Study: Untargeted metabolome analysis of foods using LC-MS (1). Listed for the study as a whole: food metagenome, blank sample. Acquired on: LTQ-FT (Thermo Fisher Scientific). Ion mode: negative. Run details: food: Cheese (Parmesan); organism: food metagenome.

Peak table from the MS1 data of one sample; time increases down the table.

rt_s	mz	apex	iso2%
6058	366.302	7.2e4	-
6061	1004.727	2.4e6	20
6061	407.266	1.3e5	7
6061	453.272	1.2e5	5
6061	299.259	7.4e4	-
6063	1072.715	2.3e5	20
6065	297.244	2.5e5	-
6065	1020.662	1.2e5	16
6077	952.653	1.5e5	26
6080	994.699	1.1e6	49
6090	471.333	1.1e5	-
6090	426.302	8.0e4	-
6092	299.223	2.0e5	-
6092	1258.958	1.0e5	24
6092	315.254	7.7e4	-
6099	315.254	8.9e4	-
6104	392.318	8.3e4	-
6109	996.699	4.8e5	-
6123	443.243	1.4e5	36
6127	978.670	1.1e5	22
6127	311.260	8.5e4	-
6130	806.595	1.6e5	26
6132	386.274	9.7e4	-
6132	299.260	7.7e4	-
6139	988.697	2.8e5	17
6142	816.623	3.5e5	13
6142	453.272	1.9e5	5
6142	407.266	1.9e5	6
6142	465.305	1.1e5	4
6142	770.617	1.1e5	9
6142	854.675	7.7e4	13
6142	687.580	7.1e4	9
6147	299.259	1.5e5	-
6156	351.255	1.1e5	-
6159	1034.679	1.8e5	13
6161	996.699	2.3e5	10
6161	978.669	9.6e4	-
6181	299.260	1.1e5	-
6183	354.302	5.1e5	-
6183	762.577	7.6e4	6
6188	354.302	4.8e5	-
6196	806.594	4.3e5	36
6196	443.243	1.5e5	37
6212	380.318	1.8e5	2
6217	402.302	3.7e5	-
6237	368.317	4.8e5	2
6244	428.318	2.7e5	2
6264	394.333	2.3e5	2
6271	848.641	3.1e5	29
6279	327.255	9.2e4	-
6284	255.233	1.2e5	-
6290	327.254	7.2e5	1
6290	395.242	1.4e5	-
6292	1140.928	8.1e4	24
6297	858.669	5.5e5	-
6297	812.664	1.6e5	-
6300	353.270	1.9e5	-
